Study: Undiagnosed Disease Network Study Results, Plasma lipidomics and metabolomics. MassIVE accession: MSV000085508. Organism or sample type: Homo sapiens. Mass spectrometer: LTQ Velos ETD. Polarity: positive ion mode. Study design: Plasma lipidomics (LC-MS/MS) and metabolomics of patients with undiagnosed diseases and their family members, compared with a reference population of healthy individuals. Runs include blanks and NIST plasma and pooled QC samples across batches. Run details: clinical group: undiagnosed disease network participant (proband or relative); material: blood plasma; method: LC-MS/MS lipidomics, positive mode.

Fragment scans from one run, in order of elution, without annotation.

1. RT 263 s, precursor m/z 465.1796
<peaks>
331.1436 | 0.05
377.0891 | 0.02
386.4709 | 0.02
387.1807 | 0.63
408.2327 | 0.04
409.0962 | 0.59
433.1293 | 1.00
</peaks>

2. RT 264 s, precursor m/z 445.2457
<peaks>
97.0270 | 0.05
138.0540 | 0.05
177.1304 | 0.04
233.1247 | 0.19
257.0117 | 0.14
275.2501 | 0.03
283.0728 | 0.08
285.3316 | 0.11
285.9355 | 0.04
305.1075 | 0.05
307.1809 | 0.05
311.1725 | 0.03
317.2400 | 0.05
333.1236 | 0.09
341.3121 | 0.06
345.1097 | 0.06
346.8568 | 0.02
357.1404 | 0.04
361.1422 | 0.07
381.4191 | 0.04
387.1901 | 0.04
398.4390 | 0.16
399.2332 | 0.15
409.2925 | 0.19
409.9106 | 0.09
413.3556 | 0.07
427.3515 | 1.00
428.9893 | 0.89
</peaks>

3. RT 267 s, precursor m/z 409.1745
<peaks>
101.0869 | 0.03
115.0456 | 0.02
117.0278 | 0.10
123.0351 | 0.03
159.1345 | 0.03
165.1071 | 0.05
175.0863 | 0.12
189.0256 | 0.06
233.1761 | 0.07
245.0573 | 0.17
291.1480 | 0.06
293.3216 | 0.04
331.1942 | 0.60
348.2199 | 0.02
349.2094 | 0.04
351.1167 | 0.09
352.0962 | 0.19
353.0141 | 0.26
363.3495 | 0.04
365.3567 | 0.03
367.4057 | 0.05
374.2680 | 0.02
377.0779 | 1.00
382.2901 | 0.04
390.7140 | 0.10
391.3379 | 0.32
392.2869 | 0.05
</peaks>

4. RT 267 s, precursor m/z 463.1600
<peaks>
275.0080 | 0.10
351.0393 | 0.16
407.1021 | 1.00
463.1644 | 0.31
</peaks>

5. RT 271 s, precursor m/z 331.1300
<peaks>
82.9586 | 0.09
101.0228 | 0.04
174.9343 | 0.57
181.0316 | 0.05
201.0462 | 0.11
227.0259 | 0.08
231.0120 | 0.38
275.0174 | 1.00
313.0898 | 0.05
</peaks>

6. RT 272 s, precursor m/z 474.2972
<peaks>
330.3316 | 0.03
331.0935 | 0.04
341.1932 | 0.02
364.4208 | 0.02
377.1987 | 0.03
385.4613 | 0.05
387.1788 | 1.00
411.5025 | 0.02
412.3751 | 0.02
416.2180 | 0.04
427.5257 | 0.02
428.3893 | 0.02
429.3694 | 0.03
437.2664 | 0.10
438.4502 | 0.05
439.3900 | 0.03
444.5148 | 0.03
446.3982 | 0.02
451.0881 | 0.02
455.3030 | 0.17
456.3239 | 0.13
457.2394 | 0.08
</peaks>

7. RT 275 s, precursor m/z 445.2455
<peaks>
177.1274 | 0.09
223.1619 | 0.06
253.2038 | 0.40
277.2841 | 0.12
313.2289 | 0.18
341.1626 | 0.11
365.0821 | 0.24
383.3302 | 0.05
391.8543 | 0.05
399.1756 | 0.06
406.1807 | 0.22
409.2953 | 0.15
427.3148 | 1.00
429.1381 | 0.47
436.7692 | 0.12
</peaks>

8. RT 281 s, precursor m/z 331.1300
<peaks>
83.1132 | 0.06
100.9755 | 0.04
174.9412 | 0.63
180.9390 | 0.08
226.9849 | 0.09
231.0068 | 0.40
275.0462 | 1.00
301.1894 | 0.02
313.1809 | 0.05
</peaks>

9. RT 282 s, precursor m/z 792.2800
<peaks>
175.0939 | 0.02
180.9808 | 0.06
233.1740 | 0.04
280.0827 | 0.17
281.0746 | 0.19
282.1655 | 0.20
294.1238 | 0.03
295.2351 | 0.04
296.0938 | 1.00
297.0957 | 0.12
314.1238 | 0.02
328.0640 | 0.24
330.0997 | 0.20
331.1863 | 0.02
369.1171 | 0.66
370.1132 | 0.07
408.2032 | 0.03
424.1030 | 0.02
463.1112 | 0.27
464.2027 | 0.02
466.1332 | 0.03
774.4608 | 0.35
775.5087 | 0.09
</peaks>

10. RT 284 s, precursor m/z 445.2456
<peaks>
123.0116 | 0.09
178.0413 | 0.02
216.1268 | 0.09
221.0198 | 0.05
231.1396 | 0.04
241.0445 | 0.05
253.0256 | 0.11
255.1537 | 0.13
265.2550 | 0.04
271.0124 | 0.05
283.0630 | 0.06
286.9980 | 0.05
312.2556 | 0.03
344.9247 | 0.03
347.3038 | 0.14
356.4062 | 0.04
367.4435 | 0.11
382.4555 | 0.16
385.0418 | 0.03
387.3044 | 0.05
389.3002 | 0.07
399.3170 | 0.13
409.1910 | 0.04
417.4411 | 0.03
425.2773 | 0.10
427.3765 | 1.00
428.1845 | 0.07
429.2102 | 0.34
</peaks>

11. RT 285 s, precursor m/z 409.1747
<peaks>
123.0357 | 0.08
158.9962 | 0.04
193.0463 | 0.08
223.2401 | 0.04
279.0725 | 0.04
283.3461 | 0.05
293.2626 | 0.05
295.2434 | 0.05
321.3562 | 0.10
325.1051 | 0.05
331.2661 | 0.11
345.3418 | 0.04
346.3191 | 0.05
347.3552 | 0.05
348.3060 | 0.07
349.2591 | 0.27
351.3380 | 0.14
360.8197 | 0.06
363.3319 | 0.05
366.8805 | 0.05
368.8895 | 0.07
373.3918 | 0.09
374.2253 | 0.06
377.1099 | 0.35
382.0252 | 0.05
391.3028 | 1.00
392.3221 | 0.11
407.4643 | 0.04
</peaks>

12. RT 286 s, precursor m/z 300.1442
<peaks>
106.0397 | 0.04
113.0294 | 0.03
116.0722 | 0.03
137.1135 | 0.08
151.1115 | 0.02
165.0208 | 0.04
168.0085 | 0.21
173.1018 | 0.03
175.1602 | 0.05
187.1176 | 0.03
192.0345 | 0.06
201.9041 | 0.03
210.1353 | 0.02
211.1691 | 0.04
227.2623 | 0.02
237.1365 | 0.02
240.0283 | 0.06
241.1204 | 0.12
244.0854 | 0.05
254.2237 | 0.07
258.1071 | 0.11
259.2503 | 0.08
264.1580 | 0.16
272.2617 | 0.17
273.9871 | 0.09
282.1331 | 0.82
283.0661 | 1.00
291.0056 | 0.05
</peaks>

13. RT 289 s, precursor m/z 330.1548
<peaks>
73.0501 | 0.04
111.0883 | 0.02
145.1073 | 0.07
165.0743 | 0.04
182.0710 | 0.03
185.9413 | 0.28
207.0557 | 1.00
239.1205 | 0.03
253.0556 | 0.02
258.2082 | 0.06
267.3216 | 0.05
268.1528 | 0.39
269.1690 | 0.19
270.1095 | 0.06
271.1249 | 0.04
272.1320 | 0.10
284.1854 | 0.07
286.7702 | 0.03
288.0453 | 0.03
288.9737 | 0.04
294.1765 | 0.03
295.0423 | 0.04
297.9966 | 0.06
302.7833 | 0.12
311.1615 | 0.08
312.1479 | 0.15
313.1703 | 0.15
320.7555 | 0.03
</peaks>

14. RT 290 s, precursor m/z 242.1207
<peaks>
95.1153 | 0.07
106.0924 | 0.10
125.9370 | 0.09
155.8686 | 0.06
163.0363 | 0.06
167.0363 | 0.06
168.1778 | 0.09
168.9825 | 0.10
171.1537 | 0.12
172.2149 | 0.14
179.9610 | 0.06
182.1734 | 0.58
184.2051 | 0.14
186.0676 | 0.05
186.9629 | 0.10
189.1347 | 0.18
192.1433 | 0.17
194.0601 | 0.07
196.2360 | 0.10
199.1411 | 0.10
200.0489 | 0.08
210.0992 | 0.19
214.1301 | 0.15
218.9690 | 0.07
221.0896 | 0.11
223.2236 | 0.29
224.1485 | 1.00
225.0874 | 0.38
</peaks>

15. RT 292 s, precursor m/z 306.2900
<peaks>
83.0026 | 0.10
85.0801 | 0.07
112.1042 | 0.07
125.0877 | 0.23
137.0526 | 0.04
142.1260 | 0.04
167.0905 | 0.04
168.9461 | 0.05
176.0211 | 0.04
185.1964 | 0.09
205.9399 | 0.04
208.2158 | 0.09
220.1344 | 0.27
225.2440 | 0.04
238.0419 | 0.89
243.9935 | 0.09
246.1096 | 0.11
248.0494 | 0.30
252.2703 | 0.04
260.1997 | 0.11
264.2752 | 0.08
267.8900 | 0.04
270.2242 | 0.15
271.1767 | 0.10
276.7963 | 0.08
279.1452 | 0.22
288.2058 | 0.57
289.1089 | 1.00
</peaks>

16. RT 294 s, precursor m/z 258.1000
<peaks>
61.0880 | 0.04
126.1365 | 0.03
128.1024 | 0.07
140.0865 | 0.07
154.1902 | 0.03
155.1600 | 0.02
158.1858 | 0.09
186.0632 | 0.03
188.1301 | 0.04
198.1612 | 0.07
199.1642 | 0.09
210.1003 | 0.03
213.0682 | 0.09
223.0587 | 0.15
227.7800 | 0.08
230.2785 | 0.03
239.1870 | 0.03
240.0287 | 0.61
241.1331 | 1.00
</peaks>

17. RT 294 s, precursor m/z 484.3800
<peaks>
101.0961 | 0.08
115.0753 | 0.10
117.0910 | 0.86
157.1227 | 0.02
159.1382 | 0.19
164.9295 | 0.11
175.1331 | 0.43
184.0735 | 0.05
217.1784 | 0.02
227.9256 | 0.05
233.1747 | 0.19
291.2178 | 0.04
298.8463 | 0.07
316.8580 | 1.00
317.8605 | 0.05
326.8535 | 0.53
394.9654 | 0.22
415.7735 | 0.03
425.8436 | 0.08
443.8549 | 0.14
466.3745 | 0.03
467.3608 | 0.04
484.3840 | 0.09
</peaks>

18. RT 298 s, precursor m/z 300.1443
<peaks>
75.9490 | 0.07
98.1134 | 0.03
99.9824 | 0.05
101.9653 | 0.07
109.0154 | 0.03
125.9978 | 0.06
154.0045 | 0.04
158.0232 | 0.02
160.9937 | 0.05
166.0131 | 0.03
167.9991 | 0.10
172.0043 | 0.08
203.0378 | 0.09
214.0880 | 0.03
222.0915 | 0.08
226.0945 | 0.03
233.0441 | 0.13
240.2938 | 0.20
243.0539 | 0.05
244.1647 | 0.15
253.3084 | 0.04
254.2630 | 0.11
256.1629 | 0.05
258.2009 | 0.06
265.2132 | 0.17
282.1362 | 0.61
283.1652 | 1.00
286.1166 | 0.04
</peaks>

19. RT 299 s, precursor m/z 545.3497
<peaks>
96.0806 | 1.00
97.0839 | 0.30
131.0394 | 0.03
184.0715 | 0.03
227.9254 | 0.05
241.1998 | 0.03
253.8368 | 0.03
277.9537 | 0.04
335.3113 | 0.03
368.2657 | 0.03
402.8386 | 0.04
445.9733 | 0.03
485.1080 | 0.04
536.5604 | 0.03
</peaks>

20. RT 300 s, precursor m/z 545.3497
<peaks>
188.9907 | 0.08
197.1953 | 0.08
225.0520 | 0.10
255.1895 | 0.09
339.3173 | 0.13
347.3966 | 0.08
353.2318 | 0.10
385.4138 | 0.09
387.4062 | 0.10
394.2946 | 0.11
425.4021 | 0.11
429.2379 | 0.12
443.3443 | 0.10
450.2084 | 0.19
457.3448 | 0.09
459.9961 | 0.11
485.1555 | 0.42
486.1225 | 0.11
487.1824 | 0.32
488.1095 | 0.14
498.6843 | 0.18
503.4133 | 0.10
509.3431 | 0.14
510.4247 | 0.11
513.4592 | 0.08
526.4509 | 0.10
527.3234 | 1.00
528.2519 | 0.11
</peaks>

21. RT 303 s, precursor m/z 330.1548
<peaks>
123.0476 | 0.03
144.9650 | 0.07
165.1026 | 0.03
186.0770 | 0.28
207.0769 | 1.00
231.1053 | 0.03
232.0814 | 0.02
241.0717 | 0.02
242.1815 | 0.04
258.0670 | 0.06
269.3325 | 0.16
271.1541 | 0.03
272.1783 | 0.08
289.0470 | 0.03
295.2023 | 0.02
298.1107 | 0.03
302.9312 | 0.08
311.3135 | 0.06
312.2330 | 0.14
313.2688 | 0.32
330.1545 | 0.09
</peaks>

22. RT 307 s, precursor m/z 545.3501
<peaks>
191.0103 | 0.06
295.2351 | 0.06
336.8954 | 0.10
341.1814 | 0.07
343.2809 | 0.07
394.2110 | 0.06
401.2875 | 0.09
409.1256 | 0.11
415.2146 | 0.11
425.3898 | 0.13
428.3841 | 0.18
429.2475 | 0.13
445.2976 | 0.13
446.6772 | 0.13
447.3374 | 0.10
465.2458 | 0.07
485.0823 | 0.25
487.1331 | 0.32
489.2003 | 0.09
490.8566 | 0.08
498.4619 | 0.08
501.3819 | 0.16
504.1616 | 0.10
509.2171 | 0.14
513.3326 | 0.12
526.6984 | 0.17
527.4888 | 1.00
528.4118 | 0.40
</peaks>

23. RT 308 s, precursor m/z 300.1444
<peaks>
74.0829 | 0.09
90.0767 | 0.06
135.0955 | 0.03
167.1613 | 0.03
170.0732 | 0.20
176.1350 | 0.10
200.1491 | 0.03
202.1109 | 0.08
242.1665 | 0.06
244.2900 | 0.03
247.3120 | 0.12
254.1859 | 0.11
255.0897 | 0.08
259.1868 | 0.08
264.0893 | 0.08
268.2088 | 0.03
283.1755 | 1.00
</peaks>

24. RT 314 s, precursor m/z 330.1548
<peaks>
102.9876 | 0.03
123.8946 | 0.03
145.0425 | 0.05
169.1224 | 0.06
185.9898 | 0.23
187.1404 | 0.09
188.1081 | 0.06
207.0661 | 1.00
217.1234 | 0.03
225.0476 | 0.09
235.0721 | 0.05
244.8423 | 0.04
252.0982 | 0.05
254.7784 | 0.04
257.9707 | 0.09
259.1427 | 0.03
268.3280 | 0.81
269.2550 | 0.31
271.2477 | 0.03
272.2044 | 0.12
284.3024 | 0.04
293.2332 | 0.04
294.1662 | 0.04
298.0096 | 0.04
302.9334 | 0.08
311.2290 | 0.13
312.2151 | 0.12
313.1232 | 0.29
</peaks>

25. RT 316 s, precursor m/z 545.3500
<peaks>
193.0240 | 0.07
338.8679 | 0.06
341.1914 | 0.14
357.0616 | 0.14
363.1325 | 0.07
371.2171 | 0.14
397.2614 | 0.07
405.3194 | 0.10
407.9849 | 0.08
412.3875 | 0.08
415.1029 | 0.07
425.1638 | 0.25
427.1895 | 0.07
457.5432 | 0.09
460.0877 | 0.09
481.5338 | 0.16
484.8940 | 0.25
487.1453 | 0.09
494.3454 | 0.07
503.3674 | 0.07
504.0499 | 0.08
507.7605 | 0.07
509.0576 | 0.29
526.6439 | 0.08
527.3008 | 1.00
528.2344 | 0.19
533.6509 | 0.13
536.5742 | 0.15
</peaks>

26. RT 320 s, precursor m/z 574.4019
<peaks>
93.8725 | 0.10
109.9741 | 0.12
155.1467 | 0.10
155.1527 | 0.10
164.9848 | 0.12
165.2008 | 0.13
184.0726 | 0.28
184.9354 | 0.11
280.1700 | 0.12
306.0321 | 0.16
306.0959 | 0.14
318.8576 | 0.22
357.1429 | 0.17
405.7899 | 0.16
407.0672 | 0.11
407.7889 | 1.00
417.7852 | 0.59
455.1828 | 0.19
485.8936 | 0.29
533.0682 | 0.19
</peaks>

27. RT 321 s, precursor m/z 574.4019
<peaks>
260.9980 | 0.10
275.1699 | 0.11
366.1948 | 0.12
371.0970 | 0.16
444.2190 | 0.16
455.2527 | 0.10
459.3271 | 0.12
470.1542 | 0.15
476.0720 | 0.21
477.1073 | 0.11
487.2818 | 0.24
488.4577 | 0.11
489.1456 | 0.22
504.9106 | 0.10
507.1987 | 0.11
510.2195 | 0.18
515.2003 | 0.11
517.1676 | 0.11
536.7042 | 0.11
538.7455 | 0.25
541.3556 | 0.21
542.2981 | 0.10
545.2949 | 0.18
546.1788 | 0.13
555.5520 | 0.61
556.3890 | 1.00
557.2565 | 0.59
565.5637 | 0.10
</peaks>

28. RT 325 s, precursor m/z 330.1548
<peaks>
73.0530 | 0.04
121.1378 | 0.02
124.0352 | 0.03
145.1440 | 0.07
155.0344 | 0.03
165.0437 | 0.07
183.1458 | 0.04
185.9561 | 0.29
187.1529 | 0.07
207.1177 | 1.00
213.1546 | 0.03
226.1652 | 0.03
245.0790 | 0.03
258.0595 | 0.04
268.1800 | 0.51
269.1872 | 0.19
270.1091 | 0.05
271.1671 | 0.03
272.0870 | 0.12
283.9219 | 0.02
286.7885 | 0.02
288.2876 | 0.03
289.1537 | 0.03
295.1631 | 0.05
311.1855 | 0.08
312.2187 | 0.17
313.2632 | 0.24
313.9894 | 0.05
</peaks>

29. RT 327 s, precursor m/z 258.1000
<peaks>
108.0016 | 0.04
127.8599 | 0.06
145.1328 | 0.03
160.0935 | 0.11
166.0920 | 0.05
170.0104 | 0.05
174.2260 | 0.12
185.0101 | 0.03
185.9943 | 0.04
188.1743 | 0.03
198.0872 | 0.07
198.9712 | 0.17
201.9770 | 0.12
204.1850 | 0.05
205.2320 | 0.09
210.0889 | 0.13
212.0777 | 0.13
214.8723 | 0.09
216.0513 | 0.16
216.9420 | 0.05
222.2303 | 0.08
223.2707 | 0.05
225.8101 | 0.13
230.2607 | 0.12
238.2330 | 0.07
239.2404 | 0.21
240.1552 | 0.84
241.1147 | 1.00
</peaks>

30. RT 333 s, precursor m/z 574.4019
<peaks>
104.0681 | 0.17
183.9389 | 0.16
199.0016 | 0.22
278.0866 | 0.17
405.7867 | 0.21
407.7902 | 1.00
416.7856 | 0.21
417.7870 | 0.62
</peaks>

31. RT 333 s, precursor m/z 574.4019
<peaks>
195.1018 | 0.09
377.3760 | 0.11
387.1862 | 0.12
390.9605 | 0.20
443.2338 | 0.10
454.1904 | 0.11
476.5679 | 0.16
483.9222 | 0.12
485.1622 | 0.11
486.2316 | 0.14
487.2624 | 0.22
511.1801 | 0.14
514.1821 | 0.14
515.1544 | 0.15
516.8155 | 0.18
530.4373 | 0.17
533.2466 | 0.11
536.9950 | 0.13
537.7192 | 0.10
538.5474 | 0.13
541.3669 | 0.12
542.3032 | 0.15
544.5691 | 0.10
547.0381 | 0.11
555.5496 | 0.42
556.3917 | 1.00
557.3466 | 0.60
565.8434 | 0.10
</peaks>

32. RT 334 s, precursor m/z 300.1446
<peaks>
97.1148 | 0.03
112.0214 | 0.07
114.1486 | 0.03
137.9506 | 0.03
157.8972 | 0.04
166.1841 | 0.05
168.1322 | 0.16
181.2316 | 0.03
193.2466 | 0.07
198.0417 | 0.04
207.2509 | 0.03
221.2047 | 0.05
227.8087 | 0.07
241.0325 | 0.02
242.1954 | 0.07
244.0771 | 0.04
257.8773 | 0.15
259.0365 | 0.04
264.2432 | 0.04
268.2896 | 0.02
270.1989 | 0.04
282.2897 | 0.41
283.1454 | 1.00
283.7885 | 0.02
</peaks>

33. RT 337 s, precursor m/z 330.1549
<peaks>
145.0308 | 0.15
186.0226 | 0.43
187.1660 | 0.04
206.0749 | 0.08
207.1301 | 1.00
213.2405 | 0.06
226.2806 | 0.03
230.2045 | 0.04
238.8742 | 0.03
244.9309 | 0.03
253.1813 | 0.03
254.0029 | 0.05
258.1047 | 0.06
267.1327 | 0.04
268.2667 | 0.53
269.2643 | 0.17
270.1757 | 0.03
271.2014 | 0.05
272.2658 | 0.14
284.3058 | 0.05
290.0217 | 0.02
295.3257 | 0.05
302.8715 | 0.06
306.8487 | 0.03
311.2946 | 0.08
312.3678 | 0.21
313.2796 | 0.25
321.0159 | 0.03
</peaks>

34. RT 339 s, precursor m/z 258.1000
<peaks>
57.0833 | 0.02
94.0513 | 0.07
97.0058 | 0.05
98.0900 | 0.04
99.0342 | 0.04
100.1380 | 0.07
127.9332 | 0.07
130.0339 | 0.04
138.1045 | 0.08
143.1368 | 0.06
149.0049 | 0.04
150.0468 | 0.05
154.0558 | 0.03
160.0318 | 0.11
162.1009 | 0.08
168.9825 | 0.09
186.1525 | 0.28
189.9165 | 0.13
198.1474 | 0.21
202.2239 | 0.09
213.0596 | 0.03
215.0881 | 0.17
216.1959 | 0.12
216.9199 | 0.05
222.2662 | 0.07
240.1383 | 0.77
241.2255 | 1.00
242.0075 | 0.03
</peaks>

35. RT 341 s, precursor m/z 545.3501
<peaks>
184.2204 | 0.18
186.1121 | 0.26
195.1670 | 0.12
228.1751 | 0.12
229.0545 | 0.28
271.1441 | 0.15
281.1613 | 0.25
341.2529 | 0.23
370.8051 | 0.13
374.3160 | 0.25
395.1292 | 0.17
409.7810 | 0.17
419.2584 | 0.11
433.2773 | 0.43
451.2849 | 0.18
453.3669 | 0.14
460.2670 | 0.28
465.2711 | 0.23
469.5446 | 0.13
480.1674 | 0.18
487.1604 | 0.48
488.0433 | 0.29
501.1767 | 0.14
509.3849 | 0.72
510.4571 | 0.14
527.3911 | 1.00
528.1890 | 0.11
536.3586 | 0.37
</peaks>

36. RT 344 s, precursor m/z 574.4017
<peaks>
123.8692 | 0.26
232.8730 | 0.24
263.0104 | 0.26
286.8310 | 0.30
318.8583 | 0.30
404.9493 | 0.22
407.7893 | 1.00
417.7873 | 0.41
485.8921 | 0.29
</peaks>

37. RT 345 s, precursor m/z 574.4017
<peaks>
180.8541 | 0.11
357.1265 | 0.12
369.3812 | 0.18
375.9938 | 0.12
385.2852 | 0.11
431.0766 | 0.17
443.0450 | 0.12
455.1982 | 0.21
459.5032 | 0.21
485.0729 | 0.13
486.0713 | 0.24
487.1943 | 0.31
489.1892 | 0.28
495.2751 | 0.12
497.3414 | 0.10
506.4484 | 0.14
511.1364 | 0.45
513.4882 | 0.12
516.4421 | 0.28
518.5986 | 0.17
531.3825 | 0.11
538.4018 | 0.36
542.3959 | 0.13
548.1389 | 0.16
555.4242 | 0.67
556.4097 | 1.00
557.2697 | 0.94
574.3995 | 0.93
</peaks>

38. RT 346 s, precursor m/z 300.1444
<peaks>
85.9992 | 0.07
98.0696 | 0.05
109.0678 | 0.04
123.0933 | 0.13
134.9734 | 0.04
136.9802 | 0.05
155.9731 | 0.08
159.0292 | 0.05
162.8662 | 0.03
168.0954 | 0.36
181.1673 | 0.06
193.9842 | 0.04
201.9741 | 0.10
211.0467 | 0.11
215.1148 | 0.04
217.1810 | 0.04
230.2714 | 0.04
232.1656 | 0.18
239.7682 | 0.28
242.2912 | 0.13
255.1735 | 0.09
258.2105 | 0.15
264.1022 | 0.34
268.0827 | 0.07
269.0429 | 0.11
272.2164 | 0.23
282.2357 | 0.78
283.1407 | 1.00
</peaks>

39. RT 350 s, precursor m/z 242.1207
<peaks>
57.0819 | 0.07
84.0789 | 0.04
95.1201 | 0.05
100.0641 | 0.03
112.9664 | 0.06
123.0556 | 0.20
136.9291 | 0.02
142.0396 | 0.11
144.0622 | 0.03
172.1409 | 0.03
177.0909 | 0.02
182.2074 | 0.63
183.0668 | 0.08
184.1664 | 0.03
185.2033 | 0.02
200.8277 | 0.19
201.9396 | 0.02
210.7623 | 0.07
214.2442 | 0.02
224.1054 | 1.00
</peaks>

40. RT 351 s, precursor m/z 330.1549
<peaks>
186.0504 | 0.03
207.1223 | 0.19
268.2740 | 0.12
269.3387 | 0.03
272.0927 | 0.02
295.1580 | 0.03
312.2091 | 0.05
313.1698 | 1.00
</peaks>

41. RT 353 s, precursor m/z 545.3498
<peaks>
159.2040 | 0.03
182.8428 | 0.03
183.9411 | 0.09
186.0051 | 0.09
229.2033 | 0.04
238.9880 | 0.05
253.2859 | 0.04
267.1465 | 0.03
281.2783 | 0.04
309.1802 | 0.09
331.1508 | 0.03
354.0075 | 0.05
357.4378 | 0.03
359.1449 | 0.04
363.4220 | 0.16
375.3243 | 0.10
383.2135 | 0.06
409.3615 | 0.04
429.1450 | 0.08
449.1265 | 0.06
483.7785 | 0.04
485.1007 | 0.05
503.2729 | 0.02
509.3862 | 0.11
525.2540 | 0.03
526.6583 | 0.09
527.3364 | 1.00
528.3263 | 0.04
</peaks>

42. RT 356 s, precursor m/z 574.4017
<peaks>
255.0646 | 0.16
309.9938 | 0.13
375.2298 | 0.20
377.1902 | 0.24
389.0578 | 0.12
398.2533 | 0.14
403.1376 | 0.13
408.8440 | 0.28
412.7252 | 0.13
419.4261 | 0.12
431.2997 | 0.30
451.3935 | 0.14
452.4412 | 0.18
455.1371 | 0.48
487.2681 | 0.19
488.5356 | 0.35
511.3017 | 0.26
514.2177 | 0.27
515.1186 | 0.18
516.1685 | 0.31
527.3104 | 0.16
538.4895 | 0.18
539.2922 | 0.16
542.1627 | 0.28
555.3727 | 0.55
556.3981 | 1.00
557.3874 | 0.36
565.3787 | 0.17
</peaks>

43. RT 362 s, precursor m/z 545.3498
<peaks>
127.1264 | 0.13
184.0671 | 0.16
239.0081 | 0.22
298.1874 | 0.06
305.1561 | 0.22
321.7130 | 0.29
381.4651 | 0.15
413.2670 | 0.12
417.3592 | 0.06
421.1544 | 0.25
482.9043 | 0.09
485.3037 | 0.23
486.2039 | 0.06
487.3754 | 0.13
509.4078 | 0.13
511.1599 | 0.15
527.3575 | 1.00
</peaks>

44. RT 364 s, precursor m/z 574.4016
<peaks>
169.0658 | 0.14
193.0876 | 0.17
252.0290 | 0.15
270.2444 | 0.19
281.2515 | 0.16
359.2138 | 0.13
366.8780 | 0.22
378.1116 | 0.16
381.7559 | 0.14
385.4270 | 0.16
443.4437 | 0.13
447.8043 | 0.29
455.1692 | 0.32
456.2128 | 0.18
477.1949 | 0.14
480.6931 | 0.13
481.3392 | 0.19
487.1687 | 0.49
488.2589 | 0.14
511.1256 | 0.58
516.1547 | 0.24
516.7576 | 0.20
539.3434 | 0.27
542.3453 | 0.26
555.3870 | 1.00
556.0719 | 0.28
556.8950 | 0.79
557.7605 | 0.17
</peaks>

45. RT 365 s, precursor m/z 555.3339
<peaks>
95.0884 | 0.74
139.0174 | 1.00
195.1345 | 0.69
221.7457 | 0.70
316.8547 | 0.84
321.1063 | 0.75
326.6921 | 0.78
331.9636 | 0.86
354.0785 | 0.84
357.2785 | 0.81
454.2654 | 0.92
</peaks>

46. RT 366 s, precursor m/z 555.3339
<peaks>
279.2103 | 0.05
280.2867 | 0.04
313.3467 | 0.13
355.2170 | 0.05
407.1590 | 0.06
425.3549 | 0.10
431.3234 | 0.06
435.2891 | 0.04
437.1828 | 0.05
439.2994 | 0.05
440.3918 | 0.04
443.0853 | 0.06
457.0863 | 0.20
463.2546 | 0.06
467.4195 | 0.04
470.0891 | 0.06
487.3247 | 0.04
492.4336 | 0.05
493.2278 | 0.10
495.2053 | 0.14
497.2153 | 0.13
513.1108 | 0.05
513.9852 | 0.07
519.4957 | 0.20
537.2596 | 1.00
538.2518 | 0.42
545.8488 | 0.05
546.8722 | 0.05
</peaks>

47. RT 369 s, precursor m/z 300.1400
<peaks>
115.1517 | 0.07
122.9463 | 0.06
133.9959 | 0.04
138.1095 | 0.08
164.9778 | 0.14
168.1630 | 0.18
181.8297 | 0.10
188.1747 | 0.18
190.9313 | 0.10
191.9966 | 0.03
195.9889 | 0.03
200.9893 | 0.04
212.0687 | 0.04
236.7684 | 0.15
242.1287 | 0.04
243.2656 | 0.03
244.1608 | 0.25
246.2111 | 0.06
252.7208 | 0.08
255.2663 | 0.08
258.0659 | 0.29
264.1086 | 0.29
264.7563 | 0.12
265.7594 | 0.05
272.1690 | 0.15
282.1601 | 0.69
283.1871 | 1.00
</peaks>

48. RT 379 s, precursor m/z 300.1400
<peaks>
106.0839 | 0.22
138.0830 | 0.14
154.1103 | 0.12
155.9941 | 0.12
164.9697 | 0.10
168.0799 | 0.06
169.8329 | 0.04
180.0388 | 0.10
197.0744 | 0.03
200.2483 | 0.27
201.1519 | 0.11
210.9577 | 0.12
223.0000 | 0.05
240.1012 | 0.52
242.1482 | 0.05
243.0847 | 0.22
254.2492 | 0.41
257.9088 | 0.04
268.2216 | 0.05
272.1961 | 0.04
276.8576 | 0.04
282.0825 | 0.53
283.1320 | 1.00
284.0113 | 0.07
288.9976 | 0.07
</peaks>

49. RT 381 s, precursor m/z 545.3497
<peaks>
104.1068 | 0.03
184.0735 | 1.00
185.0772 | 0.20
527.3376 | 0.02
527.4018 | 0.02
</peaks>

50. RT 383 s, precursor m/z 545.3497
<peaks>
184.0597 | 0.60
185.1429 | 0.12
321.2286 | 0.04
359.2286 | 0.03
371.1904 | 0.03
387.2630 | 0.03
415.1835 | 0.02
431.1835 | 0.03
451.0625 | 0.02
469.3817 | 0.03
471.2575 | 0.05
485.1239 | 0.09
486.2151 | 0.04
487.2585 | 0.05
499.4404 | 0.02
509.3608 | 0.07
513.5276 | 0.03
526.3043 | 0.06
527.3970 | 1.00
528.3130 | 0.05
</peaks>

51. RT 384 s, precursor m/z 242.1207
<peaks>
99.0894 | 0.07
106.0553 | 0.05
111.8781 | 0.04
119.0678 | 0.02
152.0365 | 0.02
158.9505 | 0.02
164.9927 | 0.11
177.0561 | 0.03
182.0706 | 0.58
183.0876 | 0.30
185.0243 | 0.04
195.1860 | 0.14
196.1285 | 0.15
199.9180 | 0.16
203.0742 | 0.06
206.0286 | 0.03
210.2106 | 0.23
214.2437 | 0.08
219.2033 | 0.05
224.0760 | 1.00
225.1789 | 0.60
225.9678 | 0.04
</peaks>
